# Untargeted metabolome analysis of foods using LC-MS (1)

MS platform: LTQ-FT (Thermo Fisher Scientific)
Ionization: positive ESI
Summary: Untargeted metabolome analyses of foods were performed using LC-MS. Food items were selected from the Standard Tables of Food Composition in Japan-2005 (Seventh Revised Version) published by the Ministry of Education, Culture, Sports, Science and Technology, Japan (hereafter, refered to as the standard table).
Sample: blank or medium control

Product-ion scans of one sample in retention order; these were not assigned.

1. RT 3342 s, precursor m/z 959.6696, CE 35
strong (>30%): 931.101
medium (5-30%): 814.891 578.986 284.837

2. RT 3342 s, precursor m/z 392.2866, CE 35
strong (>30%): 374.124 357.095 343.108 280.082 278.917 150.055 149.002
medium (5-30%): 375.195 373.272 361.131 325.062 260.778 231.115 189.170 183.056 171.145 167.929 167.050

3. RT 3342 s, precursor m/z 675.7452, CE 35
strong (>30%): 628.939 541.353 311.344
medium (5-30%): 638.033 612.334

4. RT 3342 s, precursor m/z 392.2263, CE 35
strong (>30%): 374.183 357.025 343.342 279.941 279.202 261.218 166.936 150.011 148.948
medium (5-30%): 384.952 383.282 361.295 355.926 227.038 225.195 189.114 126.984 112.996

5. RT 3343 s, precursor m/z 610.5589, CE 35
strong (>30%): 602.499 593.031 592.060 575.234 574.560 567.316 565.204 557.009 553.570 524.943 493.481 479.490 355.272 327.143 307.135 294.171
medium (5-30%): 552.571 466.660

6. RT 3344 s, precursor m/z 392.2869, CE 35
strong (>30%): 374.205 356.187 343.141 280.053 166.901 148.873
medium (5-30%): 375.709 374.969 357.192 300.705 279.121 241.283 171.039 153.144 149.813 145.056 139.057 121.110

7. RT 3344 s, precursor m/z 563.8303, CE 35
strong (>30%): 547.094 545.346 519.476 411.567

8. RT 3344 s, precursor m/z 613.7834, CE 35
strong (>30%): 596.505 595.224 589.027 572.138 567.221 555.506 516.170 503.729 464.001 270.958
medium (5-30%): 550.602 451.023 413.404 382.307 229.869

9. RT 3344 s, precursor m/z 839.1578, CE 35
strong (>30%): 821.570 820.812 783.044 770.237 565.030

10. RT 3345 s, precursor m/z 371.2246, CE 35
strong (>30%): 353.230
medium (5-30%): 353.872 335.328 259.048 241.235
weak (<5%): 269.229

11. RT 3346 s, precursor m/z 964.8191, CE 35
strong (>30%): 511.963

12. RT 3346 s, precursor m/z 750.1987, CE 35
strong (>30%): 738.648 732.066 731.380 612.602 501.206 383.435
medium (5-30%): 714.436 711.997 592.089

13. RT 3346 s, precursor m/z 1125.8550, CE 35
strong (>30%): 1107.376 898.454
medium (5-30%): 853.446 794.105

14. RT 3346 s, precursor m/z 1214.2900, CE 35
strong (>30%): 946.680 743.098 596.072
medium (5-30%): 1196.724

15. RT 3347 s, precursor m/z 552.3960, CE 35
strong (>30%): 535.075 533.994 517.207 515.951 425.225
medium (5-30%): 511.211 379.054 173.079

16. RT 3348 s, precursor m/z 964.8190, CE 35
strong (>30%): 944.247 664.057 602.760 362.720

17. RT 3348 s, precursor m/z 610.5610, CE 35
strong (>30%): 601.164 592.076 581.450 564.157
medium (5-30%): 593.725 579.141 448.191 430.686 355.081

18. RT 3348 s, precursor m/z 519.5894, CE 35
strong (>30%): 502.914 501.531 369.140

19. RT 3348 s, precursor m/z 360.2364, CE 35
strong (>30%): 343.132 342.233 325.228
medium (5-30%): 311.086 307.171 293.302 289.189 267.265 255.135 249.121 231.186 225.275 216.982 214.082 207.098 198.962 185.226 175.014

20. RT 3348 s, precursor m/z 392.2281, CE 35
strong (>30%): 374.263 357.341 356.738 279.967 278.975 168.110 167.036 148.933 136.997
medium (5-30%): 377.132 350.715 305.278 241.092 218.275 175.077 154.971 150.134 122.878

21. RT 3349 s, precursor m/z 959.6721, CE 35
strong (>30%): 913.462 412.309

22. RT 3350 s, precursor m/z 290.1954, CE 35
strong (>30%): 272.985 272.189 255.084
medium (5-30%): 270.016 241.026 231.221 219.102 213.148 206.130 170.911 141.033

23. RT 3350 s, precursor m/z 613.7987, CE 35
strong (>30%): 596.526 586.105 577.116 545.116 355.043
medium (5-30%): 595.035 577.860 570.016 408.991

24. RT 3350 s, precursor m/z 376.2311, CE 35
strong (>30%): 358.950 340.880 327.099
medium (5-30%): 358.052 345.173 334.952 325.734 312.811 301.033 286.869 283.246 279.188 156.925 151.101
weak (<5%): 261.304 216.918 213.264

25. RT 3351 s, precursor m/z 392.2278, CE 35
strong (>30%): 374.684 374.074 343.377 280.045 279.224 261.302 167.158 150.044 148.880
medium (5-30%): 372.158 356.892 346.063 296.059 257.022 183.118 167.925 158.904 146.886

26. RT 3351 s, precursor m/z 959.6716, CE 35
strong (>30%): 940.482 939.165 932.946 924.231 902.771
medium (5-30%): 923.230 539.306

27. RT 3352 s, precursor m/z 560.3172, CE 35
strong (>30%): 551.348 541.561 531.425 519.827 347.157
medium (5-30%): 542.812 525.299 519.103 515.989 474.742 388.018 267.013 176.950
weak (<5%): 424.159

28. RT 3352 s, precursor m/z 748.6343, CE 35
strong (>30%): 730.331

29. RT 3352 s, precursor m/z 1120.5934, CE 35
strong (>30%): 1072.577 890.024 849.262
medium (5-30%): 1083.871

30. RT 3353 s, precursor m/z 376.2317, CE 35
strong (>30%): 359.138 358.079 340.843 327.138
medium (5-30%): 317.385 274.910 255.280 241.132 238.911 233.295 214.955 157.006 154.893 148.821 147.083 123.145
weak (<5%): 344.715 115.089

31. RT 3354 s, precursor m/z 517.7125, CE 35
strong (>30%): 499.104
medium (5-30%): 443.200 440.940 314.102 219.224

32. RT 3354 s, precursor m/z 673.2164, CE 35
strong (>30%): 645.764 594.364 551.093
medium (5-30%): 653.596 447.845 332.206

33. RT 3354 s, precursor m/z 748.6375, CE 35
strong (>30%): 731.106 673.323 647.171
medium (5-30%): 713.179 580.120

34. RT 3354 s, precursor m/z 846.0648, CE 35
strong (>30%): 818.448 801.045 581.853 494.962 476.491
medium (5-30%): 685.042

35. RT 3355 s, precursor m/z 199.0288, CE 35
strong (>30%): 189.968 181.059 163.061 157.892 139.178 108.974 85.903 83.087
medium (5-30%): 160.884 156.839 155.099 136.021 123.030 114.085 107.967 106.883 97.058 80.991

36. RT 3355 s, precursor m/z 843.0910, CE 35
strong (>30%): 815.524 782.365 559.918

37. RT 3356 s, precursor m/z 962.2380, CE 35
strong (>30%): 946.789

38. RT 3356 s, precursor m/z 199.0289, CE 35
strong (>30%): 181.012 158.036
medium (5-30%): 163.048 128.033 113.841 94.928 82.985
weak (<5%): 141.007

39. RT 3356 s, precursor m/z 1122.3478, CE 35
strong (>30%): 990.179
medium (5-30%): 1103.854 991.253 971.055 970.075 894.434 890.247 878.301 790.059 777.883 766.310 667.008 395.277
weak (<5%): 879.289 693.545

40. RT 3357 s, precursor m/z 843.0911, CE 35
strong (>30%): 834.888 788.303 773.677
medium (5-30%): 822.507

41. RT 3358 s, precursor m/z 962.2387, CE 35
strong (>30%): 943.146 909.608 904.012 865.671 848.509 781.216 670.564
medium (5-30%): 932.407

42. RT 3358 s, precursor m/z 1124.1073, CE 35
strong (>30%): 1120.134 1105.229 654.086
medium (5-30%): 746.940 382.092

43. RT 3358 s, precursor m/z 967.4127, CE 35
strong (>30%): 949.094 910.955 896.842 889.807
medium (5-30%): 922.097 461.681

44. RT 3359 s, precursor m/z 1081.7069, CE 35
strong (>30%): 805.181 776.404 494.066
medium (5-30%): 1064.066 645.853 610.173 554.572

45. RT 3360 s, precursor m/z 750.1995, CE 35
strong (>30%): 597.596

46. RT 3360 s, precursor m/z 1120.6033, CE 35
strong (>30%): 989.914 918.479 566.027

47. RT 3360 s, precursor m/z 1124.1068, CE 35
strong (>30%): 1110.942 991.301 857.367
medium (5-30%): 1083.871

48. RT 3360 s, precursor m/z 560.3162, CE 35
strong (>30%): 542.015 147.190

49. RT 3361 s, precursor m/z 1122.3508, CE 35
strong (>30%): 990.378 884.522
medium (5-30%): 1104.577 890.422 877.989 825.564 787.491 778.043 672.315 390.368 307.871
weak (<5%): 889.761 879.260

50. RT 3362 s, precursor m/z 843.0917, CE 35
strong (>30%): 825.209 820.939 767.589 487.262
medium (5-30%): 451.995

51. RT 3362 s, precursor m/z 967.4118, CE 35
strong (>30%): 895.070 786.261 286.586
medium (5-30%): 496.182

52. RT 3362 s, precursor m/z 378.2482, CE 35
strong (>30%): 361.141 360.174 343.292 342.328
medium (5-30%): 369.716 347.067 336.989 334.908 311.109 307.300 288.871 249.765 239.233 216.861 189.066 174.101 159.098 144.869

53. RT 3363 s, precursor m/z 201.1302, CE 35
strong (>30%): 183.098
medium (5-30%): 159.957 123.002 76.896

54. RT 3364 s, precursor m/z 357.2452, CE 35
strong (>30%): 339.220
medium (5-30%): 321.236 316.030
weak (<5%): 213.034

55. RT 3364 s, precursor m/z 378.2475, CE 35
strong (>30%): 369.651 361.089 360.016 288.885
medium (5-30%): 342.719 341.694 336.884 332.233 324.810 291.268 266.964 263.941 233.854 222.899 195.232 172.886 167.157 134.895

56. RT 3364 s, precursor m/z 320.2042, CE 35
strong (>30%): 301.966 284.807
medium (5-30%): 302.996 278.888 274.764 271.118 266.071 231.053 227.082 226.005 224.980 193.102 126.901 97.054
weak (<5%): 257.095

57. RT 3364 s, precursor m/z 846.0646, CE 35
strong (>30%): 838.253 824.199 801.429 700.763
medium (5-30%): 800.237

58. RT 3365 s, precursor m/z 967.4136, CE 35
strong (>30%): 951.817 949.964 930.934 912.945 912.119 532.663 522.382 279.258
medium (5-30%): 948.979 924.369

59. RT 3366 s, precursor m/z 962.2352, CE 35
strong (>30%): 696.569

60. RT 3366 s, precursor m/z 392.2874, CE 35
strong (>30%): 375.341 374.121 361.153 357.015 343.087 279.965 187.019 149.989 149.006
medium (5-30%): 348.082 346.412 308.001 279.027 261.864 200.807 167.963 166.941 132.950

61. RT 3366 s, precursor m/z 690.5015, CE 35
strong (>30%): 420.085 286.958 252.187
medium (5-30%): 672.723 222.204

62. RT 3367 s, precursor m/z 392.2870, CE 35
strong (>30%): 375.055 374.216 357.008 343.024 279.820 167.863 166.945 149.977 148.948
medium (5-30%): 341.331 334.044 311.752 262.878 261.761 250.120 227.212 156.960 125.091

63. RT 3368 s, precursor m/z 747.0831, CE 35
strong (>30%): 733.698 729.216 728.541 712.456 711.302 710.548 641.085 601.116 513.322
medium (5-30%): 721.033 600.236 535.032

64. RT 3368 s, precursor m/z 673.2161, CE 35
strong (>30%): 655.499 627.095 510.258 440.451 361.252 273.160
medium (5-30%): 597.414 541.373 411.747 379.664 272.324

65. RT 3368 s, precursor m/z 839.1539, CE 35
strong (>30%): 814.382 640.204 622.394

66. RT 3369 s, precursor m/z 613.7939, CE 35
strong (>30%): 604.563 596.421 595.490 594.881 586.269 568.042 567.049 507.523 481.402 455.189 340.861
medium (5-30%): 593.145 578.485 573.475 514.318 491.109 442.115 358.120

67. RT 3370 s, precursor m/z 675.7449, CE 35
strong (>30%): 666.312 650.550 639.211 637.176 629.515 619.441 604.400 587.655 561.444 549.272 434.992
medium (5-30%): 537.961

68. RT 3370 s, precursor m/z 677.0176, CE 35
strong (>30%): 641.104 632.885 631.528 620.775 593.205 592.099
medium (5-30%): 675.296 658.872 651.458 630.585 618.031

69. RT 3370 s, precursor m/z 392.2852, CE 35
strong (>30%): 374.199 328.911 280.082 166.796 149.987 149.007
medium (5-30%): 356.970 347.231 346.156 334.022 308.334 304.162 278.806 262.152 261.272 238.988 229.231 181.138

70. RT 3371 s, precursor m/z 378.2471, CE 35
strong (>30%): 361.252 342.968 340.848 336.978 289.244 179.225
medium (5-30%): 351.187 342.103 328.984 321.087 315.006 250.250 227.239 195.149 182.825 175.221 153.053 145.056

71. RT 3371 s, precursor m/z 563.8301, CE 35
strong (>30%): 517.463 496.718 417.237 372.801 363.188
medium (5-30%): 547.363 545.899 530.540 528.217 478.829 345.078 307.279

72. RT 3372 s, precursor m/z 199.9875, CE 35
strong (>30%): 158.928
weak (<5%): 182.123 99.890

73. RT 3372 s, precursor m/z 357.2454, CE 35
strong (>30%): 339.236
medium (5-30%): 349.254 322.260 321.325 315.994

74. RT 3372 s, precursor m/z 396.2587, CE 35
strong (>30%): 378.101 355.338 196.053
medium (5-30%): 371.768 360.848 354.229 349.803 333.011 321.797 313.372 308.142 287.027 256.950 250.986 235.191 224.286 204.920 156.811
